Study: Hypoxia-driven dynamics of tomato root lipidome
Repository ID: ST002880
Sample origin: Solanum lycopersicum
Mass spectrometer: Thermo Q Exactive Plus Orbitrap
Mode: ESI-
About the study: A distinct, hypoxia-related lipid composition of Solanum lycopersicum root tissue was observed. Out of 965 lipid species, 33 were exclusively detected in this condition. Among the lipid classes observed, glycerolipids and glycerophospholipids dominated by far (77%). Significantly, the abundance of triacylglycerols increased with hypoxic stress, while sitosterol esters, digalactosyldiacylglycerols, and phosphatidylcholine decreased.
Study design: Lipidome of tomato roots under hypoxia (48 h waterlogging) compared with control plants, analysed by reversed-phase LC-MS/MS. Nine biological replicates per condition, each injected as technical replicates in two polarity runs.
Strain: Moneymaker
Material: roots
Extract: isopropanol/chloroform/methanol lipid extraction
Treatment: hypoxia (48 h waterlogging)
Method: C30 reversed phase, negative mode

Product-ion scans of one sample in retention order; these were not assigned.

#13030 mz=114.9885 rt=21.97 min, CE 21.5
```text
68.994:0.19
71.012:0.01
71.049:0.01
97.930:0.11
99.924:1.00
106.934:0.01
114.989:0.02
```

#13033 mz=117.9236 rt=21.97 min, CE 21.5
```text
99.924:0.59
100.924:0.09
101.923:0.03
101.929:0.01
117.927:1.00
```

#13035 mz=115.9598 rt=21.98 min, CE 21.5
```text
70.898:0.09
99.924:1.00
115.962:0.05
```

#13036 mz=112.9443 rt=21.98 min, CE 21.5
```text
59.049:0.02
68.994:1.00
```

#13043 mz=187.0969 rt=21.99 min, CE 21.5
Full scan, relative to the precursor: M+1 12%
```text
59.012:0.03
125.096:0.50
126.099:0.03
142.897:0.10
143.070:0.02
143.107:0.02
143.898:0.14
158.892:0.16
159.893:0.19
187.097:1.00
```

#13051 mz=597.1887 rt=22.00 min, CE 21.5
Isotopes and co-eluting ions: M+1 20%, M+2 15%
```text
79.058:0.07
88.931:0.07
100.932:0.11
112.984:0.10
115.920:0.42
139.138:0.07
158.974:1.00
260.002:0.07
337.266:0.07
508.237:0.08
```

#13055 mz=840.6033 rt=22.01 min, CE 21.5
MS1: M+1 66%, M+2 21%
```text
100.932:0.16
115.919:0.38
116.927:0.01
158.974:1.00
279.233:0.03
```

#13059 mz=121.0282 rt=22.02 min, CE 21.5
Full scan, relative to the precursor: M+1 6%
```text
58.036:0.02
81.906:0.02
94.029:0.02
121.028:1.00
```

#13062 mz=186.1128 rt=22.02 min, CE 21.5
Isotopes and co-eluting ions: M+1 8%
```text
59.012:0.02
99.924:0.03
125.096:0.61
135.920:0.02
139.889:0.03
141.904:0.03
142.897:0.11
158.892:0.20
186.113:1.00
```

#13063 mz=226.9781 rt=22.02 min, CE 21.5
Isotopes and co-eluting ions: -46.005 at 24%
```text
64.964:0.04
68.994:0.05
112.984:1.00
158.975:0.05
163.821:0.04
183.137:0.04
201.825:0.05
209.118:0.06
223.754:0.04
```

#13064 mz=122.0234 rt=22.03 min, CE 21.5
```text
65.947:0.06
94.028:0.24
122.023:1.00
```

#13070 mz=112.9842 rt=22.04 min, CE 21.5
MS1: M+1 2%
```text
59.049:0.01
68.994:1.00
112.984:0.10
```

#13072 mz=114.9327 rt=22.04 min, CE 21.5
```text
68.994:0.23
97.930:0.11
99.924:0.63
114.933:1.00
```

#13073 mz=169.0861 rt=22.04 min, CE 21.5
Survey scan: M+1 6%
```text
52.968:0.04
71.049:0.10
92.893:0.03
97.064:0.07
125.060:0.12
125.096:1.00
140.125:0.03
169.086:0.47
```

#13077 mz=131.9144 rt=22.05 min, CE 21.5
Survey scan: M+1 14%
```text
70.953:0.04
70.958:0.02
99.924:0.09
100.932:0.06
115.919:1.00
117.892:0.01
```

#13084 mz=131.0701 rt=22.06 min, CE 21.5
```text
75.882:0.08
85.064:0.36
87.044:0.73
98.938:0.09
99.924:0.44
113.024:0.08
113.925:1.00
131.070:0.55
```

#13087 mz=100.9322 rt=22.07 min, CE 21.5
```text
99.924:0.35
100.902:0.01
100.925:0.35
100.932:1.00
100.966:0.01
```

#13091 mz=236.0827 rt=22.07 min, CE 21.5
```text
51.989:0.06
53.989:0.06
91.930:0.29
103.919:0.20
107.925:0.07
174.009:0.20
176.024:0.76
178.040:1.00
204.940:0.15
236.083:0.16
```

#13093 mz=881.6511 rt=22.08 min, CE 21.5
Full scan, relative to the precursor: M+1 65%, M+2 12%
```text
121.006:0.84
185.804:0.71
189.079:0.73
202.873:0.79
232.194:0.89
303.831:0.84
331.655:0.87
427.781:0.93
524.873:0.97
660.986:1.00
```

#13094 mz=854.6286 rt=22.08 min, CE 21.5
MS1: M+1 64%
```text
71.012:0.03
89.023:0.03
94.961:0.05
119.034:0.04
279.233:0.67
367.356:0.18
592.394:0.04
646.614:0.11
808.669:0.21
854.628:1.00
```

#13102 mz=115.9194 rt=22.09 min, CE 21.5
```text
99.924:0.13
115.919:1.00
```

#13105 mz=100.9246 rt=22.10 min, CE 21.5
```text
57.033:0.02
100.925:1.00
```

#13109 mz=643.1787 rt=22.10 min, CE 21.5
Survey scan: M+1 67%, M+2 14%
```text
100.932:0.19
115.919:0.45
137.089:0.04
158.975:1.00
214.054:0.04
542.936:0.04
567.523:0.04
595.691:0.05
```

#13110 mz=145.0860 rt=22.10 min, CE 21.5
```text
83.049:0.07
99.080:0.04
99.924:0.05
100.932:0.49
101.059:0.07
101.932:0.05
115.919:1.00
116.920:0.11
116.927:0.04
145.086:0.04
```

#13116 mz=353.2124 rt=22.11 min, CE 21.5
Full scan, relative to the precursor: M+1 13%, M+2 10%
```text
50.253:0.03
52.249:0.03
56.921:0.03
58.452:0.03
61.256:0.03
71.165:0.12
71.169:0.07
98.274:0.03
119.172:0.03
353.212:1.00
```

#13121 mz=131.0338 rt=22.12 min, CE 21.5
```text
65.960:0.09
67.998:0.09
75.928:0.08
85.064:0.24
87.044:0.83
99.924:0.49
112.998:0.10
113.925:1.00
128.949:0.09
131.034:0.33
```

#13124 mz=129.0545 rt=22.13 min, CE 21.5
```text
71.053:0.67
71.057:0.48
85.028:1.00
99.924:0.65
101.023:0.34
129.055:0.33
```

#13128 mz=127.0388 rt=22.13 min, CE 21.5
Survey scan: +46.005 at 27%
```text
81.033:0.20
83.049:1.00
91.934:0.23
106.907:0.23
127.039:0.43
```

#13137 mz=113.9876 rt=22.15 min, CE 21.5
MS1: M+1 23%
```text
57.033:0.02
68.994:1.00
69.998:0.87
70.028:0.02
70.882:0.13
86.023:0.03
97.930:0.14
113.988:0.18
```

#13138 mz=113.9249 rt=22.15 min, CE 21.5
```text
57.033:0.03
59.049:0.04
68.085:0.02
68.994:1.00
69.998:0.89
70.898:0.12
97.930:0.13
113.925:1.00
```

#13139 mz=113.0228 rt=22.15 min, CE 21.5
```text
59.049:0.01
68.994:1.00
```

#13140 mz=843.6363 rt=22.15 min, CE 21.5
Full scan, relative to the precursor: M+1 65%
```text
70.038:1.00
70.851:0.08
91.259:0.09
229.339:0.11
447.808:0.11
473.587:0.11
607.998:0.11
```

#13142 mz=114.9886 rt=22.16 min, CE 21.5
```text
59.912:0.02
68.994:0.32
71.012:0.02
71.986:0.03
94.946:0.03
97.930:0.11
98.064:0.02
99.924:1.00
114.989:0.05
```

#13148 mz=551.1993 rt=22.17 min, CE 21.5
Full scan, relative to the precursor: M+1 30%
```text
68.994:0.09
83.102:0.03
112.984:1.00
349.087:0.04
397.279:0.04
```

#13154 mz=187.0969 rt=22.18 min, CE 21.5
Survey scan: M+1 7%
```text
59.012:0.02
99.924:0.02
125.096:0.52
126.100:0.02
142.897:0.03
143.898:0.06
158.892:0.07
159.893:0.09
169.086:0.03
187.097:1.00
```

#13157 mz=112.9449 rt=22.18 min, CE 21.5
```text
59.049:0.01
68.994:1.00
```

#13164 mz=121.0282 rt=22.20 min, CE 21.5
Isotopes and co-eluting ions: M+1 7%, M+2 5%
```text
69.770:0.02
70.578:0.08
70.582:0.04
85.182:0.02
89.196:0.02
90.451:0.02
94.028:0.03
121.028:1.00
```

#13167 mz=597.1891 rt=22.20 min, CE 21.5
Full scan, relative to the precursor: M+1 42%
```text
77.961:0.04
100.932:0.20
112.984:0.14
115.919:0.41
158.974:1.00
347.248:0.04
369.331:0.04
381.979:0.04
400.106:0.04
575.264:0.05
```

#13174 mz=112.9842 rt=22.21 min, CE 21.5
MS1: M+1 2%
```text
59.049:0.01
68.994:1.00
112.984:0.10
```

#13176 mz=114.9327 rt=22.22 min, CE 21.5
```text
66.979:0.02
68.994:0.30
97.930:0.11
99.924:0.64
114.933:1.00
```

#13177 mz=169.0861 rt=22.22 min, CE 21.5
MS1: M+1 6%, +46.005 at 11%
```text
52.971:0.03
71.049:0.08
71.105:0.03
99.979:0.03
100.029:0.03
125.060:0.07
125.096:1.00
126.100:0.03
169.086:0.46
```

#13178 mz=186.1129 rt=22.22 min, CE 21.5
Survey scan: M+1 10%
```text
96.087:0.02
125.096:0.59
142.897:0.04
158.892:0.13
186.113:1.00
```

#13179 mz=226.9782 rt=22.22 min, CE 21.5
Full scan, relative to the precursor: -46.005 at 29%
```text
52.972:0.04
68.994:0.07
86.996:0.04
100.932:0.07
112.984:1.00
115.919:0.06
158.975:0.08
```

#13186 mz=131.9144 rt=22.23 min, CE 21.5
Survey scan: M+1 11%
```text
95.040:0.01
99.924:0.07
100.932:0.05
115.919:1.00
118.071:0.01
```

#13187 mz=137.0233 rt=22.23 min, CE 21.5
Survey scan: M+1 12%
```text
93.033:0.79
93.044:0.12
94.013:0.09
101.947:0.09
137.023:1.00
```

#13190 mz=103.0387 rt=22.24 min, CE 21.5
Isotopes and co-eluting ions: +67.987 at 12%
```text
57.033:1.00
59.049:0.22
100.924:0.24
103.038:0.39
```

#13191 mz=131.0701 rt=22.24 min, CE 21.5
```text
59.013:0.13
69.033:0.12
85.065:0.29
87.044:0.69
99.924:0.53
113.023:0.19
113.925:1.00
131.070:0.55
```

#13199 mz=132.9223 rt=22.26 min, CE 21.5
```text
100.932:0.07
115.919:1.00
116.920:0.04
132.922:0.20
```

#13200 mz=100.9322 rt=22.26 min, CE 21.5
```text
57.033:0.01
100.932:1.00
```

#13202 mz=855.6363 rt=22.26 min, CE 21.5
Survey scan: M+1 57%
```text
88.865:0.53
229.911:0.50
240.156:0.51
279.234:0.45
846.491:0.72
855.630:1.00
```

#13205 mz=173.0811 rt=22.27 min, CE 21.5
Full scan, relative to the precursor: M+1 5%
```text
59.012:0.05
99.924:0.11
111.080:0.64
115.919:0.11
116.927:0.12
127.112:0.04
129.055:0.06
129.091:0.06
129.878:0.10
173.081:1.00
```

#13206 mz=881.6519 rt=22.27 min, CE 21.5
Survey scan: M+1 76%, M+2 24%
```text
67.038:0.63
117.094:0.59
208.947:0.60
567.419:0.69
812.082:0.67
813.625:1.00
```

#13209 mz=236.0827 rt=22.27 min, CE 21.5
```text
91.930:0.23
103.919:0.22
135.993:0.09
146.938:0.09
174.009:0.18
176.024:0.73
178.040:1.00
203.942:0.19
204.941:0.10
236.084:0.22
```

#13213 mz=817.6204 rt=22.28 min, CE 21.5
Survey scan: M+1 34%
```text
98.912:0.45
112.979:0.46
153.844:0.47
382.277:0.59
553.415:1.00
750.100:0.53
755.020:0.66
```

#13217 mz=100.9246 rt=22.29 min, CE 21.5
```text
83.929:0.02
100.925:1.00
```

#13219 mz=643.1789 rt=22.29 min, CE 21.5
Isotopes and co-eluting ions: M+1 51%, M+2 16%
```text
100.932:0.19
115.919:0.53
158.975:1.00
379.736:0.03
427.128:0.03
542.705:0.04
```

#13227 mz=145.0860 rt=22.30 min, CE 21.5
```text
83.049:0.05
99.080:0.02
99.924:0.06
100.932:0.55
101.059:0.05
101.933:0.05
115.919:1.00
116.920:0.10
116.927:0.06
145.086:0.04
```

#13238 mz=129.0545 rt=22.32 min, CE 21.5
```text
54.974:0.28
70.890:0.31
76.078:0.28
85.028:1.00
86.943:0.26
99.924:0.98
101.023:0.36
129.055:0.39
```

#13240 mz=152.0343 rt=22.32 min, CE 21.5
```text
68.907:0.04
78.958:0.09
91.930:0.17
92.928:0.07
108.044:0.10
109.028:0.08
120.896:0.08
122.035:0.06
152.034:1.00
```

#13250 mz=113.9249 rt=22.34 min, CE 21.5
```text
59.049:0.03
68.994:0.68
69.998:0.53
70.878:0.03
70.882:0.05
72.042:0.01
97.930:0.12
103.110:0.01
113.925:1.00
```

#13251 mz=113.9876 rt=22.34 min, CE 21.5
```text
55.984:0.01
59.049:0.02
68.994:1.00
69.998:0.83
70.897:0.09
70.901:0.04
97.930:0.16
113.987:0.16
```

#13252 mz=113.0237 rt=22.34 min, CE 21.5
```text
59.049:0.01
68.994:1.00
```

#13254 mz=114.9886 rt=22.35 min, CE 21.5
```text
53.074:0.01
68.994:0.26
71.013:0.02
71.049:0.02
97.930:0.12
99.924:1.00
114.988:0.02
```

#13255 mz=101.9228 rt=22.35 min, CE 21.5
```text
57.033:0.04
99.924:1.00
101.923:0.81
```

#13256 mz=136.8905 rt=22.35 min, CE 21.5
```text
73.982:0.02
85.081:0.03
93.033:0.31
136.891:1.00
```

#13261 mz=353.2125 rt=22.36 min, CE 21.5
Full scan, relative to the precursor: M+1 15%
```text
64.472:0.02
71.161:0.05
71.166:0.08
71.170:0.05
77.308:0.02
93.263:0.02
133.251:0.03
353.212:1.00
```

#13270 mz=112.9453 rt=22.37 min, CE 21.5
```text
59.049:0.01
68.994:1.00
```

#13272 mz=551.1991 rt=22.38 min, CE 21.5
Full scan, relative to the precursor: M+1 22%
```text
62.981:0.02
64.057:0.02
68.994:0.10
112.984:1.00
242.969:0.02
279.729:0.02
404.034:0.01
466.304:0.02
```

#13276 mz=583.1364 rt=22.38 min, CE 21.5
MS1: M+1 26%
```text
65.084:0.11
98.948:0.26
100.932:0.32
115.919:0.79
144.922:1.00
219.962:0.14
492.813:0.19
574.590:0.15
```

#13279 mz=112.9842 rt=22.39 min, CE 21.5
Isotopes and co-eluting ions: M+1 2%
```text
59.049:0.01
68.994:1.00
112.984:0.10
```

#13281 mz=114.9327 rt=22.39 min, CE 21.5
```text
68.994:0.24
97.930:0.13
99.924:0.71
114.933:1.00
```

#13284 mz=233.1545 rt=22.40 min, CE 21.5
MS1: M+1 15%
```text
83.049:0.01
141.152:0.01
176.106:0.01
188.941:0.02
200.865:0.01
200.939:0.02
201.940:0.02
228.839:0.01
233.154:1.00
```

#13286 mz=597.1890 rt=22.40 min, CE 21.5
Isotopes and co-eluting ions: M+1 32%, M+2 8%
```text
68.994:0.02
100.932:0.16
112.984:0.09
115.919:0.43
158.974:1.00
180.060:0.02
340.156:0.01
527.735:0.02
```

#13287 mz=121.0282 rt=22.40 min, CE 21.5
```text
94.029:0.02
95.964:0.02
116.861:0.02
121.028:1.00
```

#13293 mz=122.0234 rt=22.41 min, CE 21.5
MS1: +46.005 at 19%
```text
58.007:0.05
94.028:0.21
122.024:1.00
```

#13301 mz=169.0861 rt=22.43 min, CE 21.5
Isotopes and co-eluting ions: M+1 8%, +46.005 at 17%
```text
70.956:0.21
71.049:0.07
83.965:0.04
97.064:0.05
125.059:0.06
125.096:1.00
130.874:0.04
134.127:0.03
169.086:0.52
```

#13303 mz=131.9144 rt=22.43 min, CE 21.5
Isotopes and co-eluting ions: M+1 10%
```text
97.879:0.01
99.924:0.08
100.932:0.07
115.919:1.00
```

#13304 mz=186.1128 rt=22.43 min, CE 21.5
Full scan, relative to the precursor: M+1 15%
```text
125.096:0.57
131.114:0.02
139.888:0.04
142.897:0.15
158.892:0.22
169.087:0.03
186.113:1.00
```

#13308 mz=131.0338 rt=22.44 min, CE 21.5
```text
85.028:0.06
85.064:0.18
87.044:0.45
95.073:0.06
99.924:0.33
113.023:0.08
113.925:1.00
131.034:0.24
```

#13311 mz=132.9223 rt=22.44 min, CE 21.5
```text
100.932:0.09
115.919:1.00
116.920:0.05
132.922:0.19
```

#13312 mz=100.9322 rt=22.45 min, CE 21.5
```text
99.924:0.34
100.901:0.01
100.925:0.38
100.932:1.00
100.967:0.01
101.023:0.01
```

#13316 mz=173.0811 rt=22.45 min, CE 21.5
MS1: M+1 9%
```text
59.012:0.06
99.924:0.11
111.080:0.50
115.920:0.11
116.927:0.10
127.112:0.05
129.091:0.05
129.878:0.12
129.935:0.05
173.081:1.00
```

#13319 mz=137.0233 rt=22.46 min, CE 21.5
```text
93.033:0.82
108.020:0.20
137.023:1.00
```

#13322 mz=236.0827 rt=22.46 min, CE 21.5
```text
91.930:0.30
103.919:0.22
158.901:0.08
174.008:0.30
176.025:0.82
178.040:1.00
190.928:0.08
203.941:0.09
204.940:0.17
236.083:0.21
```

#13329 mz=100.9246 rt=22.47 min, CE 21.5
```text
99.924:0.33
100.898:0.01
100.925:0.36
100.932:1.00
```

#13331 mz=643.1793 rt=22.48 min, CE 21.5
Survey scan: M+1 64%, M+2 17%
```text
70.986:0.05
70.990:0.07
95.931:0.02
100.932:0.21
115.919:0.53
158.975:1.00
```

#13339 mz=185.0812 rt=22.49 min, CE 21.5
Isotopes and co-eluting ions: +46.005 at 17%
```text
65.971:0.05
123.080:0.07
125.096:0.16
135.912:0.05
138.889:0.08
139.888:0.09
140.899:0.71
141.091:0.67
156.894:1.00
185.081:0.47
```

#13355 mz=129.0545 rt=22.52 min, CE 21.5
```text
64.899:0.16
71.005:1.00
85.028:0.63
99.924:0.53
101.023:0.24
129.055:0.20
```

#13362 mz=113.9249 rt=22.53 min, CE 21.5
```text
59.939:0.01
62.911:0.01
66.022:0.01
68.994:0.67
69.998:0.60
70.880:0.08
97.930:0.12
113.925:1.00
```

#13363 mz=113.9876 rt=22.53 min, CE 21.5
```text
68.994:1.00
69.998:0.88
70.028:0.02
70.896:0.04
70.900:0.05
97.930:0.22
113.988:0.21
```

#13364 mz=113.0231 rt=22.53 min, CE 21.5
```text
59.049:0.02
68.994:1.00
```

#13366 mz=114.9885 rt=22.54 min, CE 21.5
```text
68.994:0.18
69.960:0.18
71.013:0.01
71.049:0.01
97.930:0.14
99.924:1.00
114.988:0.03
```

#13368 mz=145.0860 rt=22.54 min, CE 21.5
```text
71.053:0.04
83.049:0.05
99.924:0.07
100.932:0.62
101.059:0.05
101.932:0.06
115.919:1.00
116.919:0.11
116.927:0.04
145.086:0.06
```

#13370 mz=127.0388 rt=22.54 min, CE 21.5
```text
51.029:0.23
83.049:1.00
127.039:0.61
```

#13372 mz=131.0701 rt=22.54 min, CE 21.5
```text
85.064:0.20
87.044:0.44
99.924:0.38
113.925:1.00
131.070:0.24
```

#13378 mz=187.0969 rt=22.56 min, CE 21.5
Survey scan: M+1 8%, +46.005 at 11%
```text
99.924:0.04
116.927:0.02
125.096:0.49
126.099:0.03
142.897:0.09
143.070:0.02
143.898:0.09
158.892:0.11
159.893:0.14
187.097:1.00
```

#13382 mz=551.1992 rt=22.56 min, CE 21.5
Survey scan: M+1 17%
```text
68.994:0.13
77.942:0.02
112.984:1.00
260.997:0.02
470.313:0.02
```

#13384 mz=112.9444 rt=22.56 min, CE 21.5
```text
59.049:0.02
68.994:1.00
70.039:0.02
```

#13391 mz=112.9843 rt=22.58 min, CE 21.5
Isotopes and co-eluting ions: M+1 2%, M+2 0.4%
```text
59.049:0.01
68.994:1.00
112.984:0.09
```

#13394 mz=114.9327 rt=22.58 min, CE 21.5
```text
68.994:0.26
71.013:0.02
71.049:0.02
97.930:0.11
99.924:0.59
105.929:0.02
114.933:1.00
```
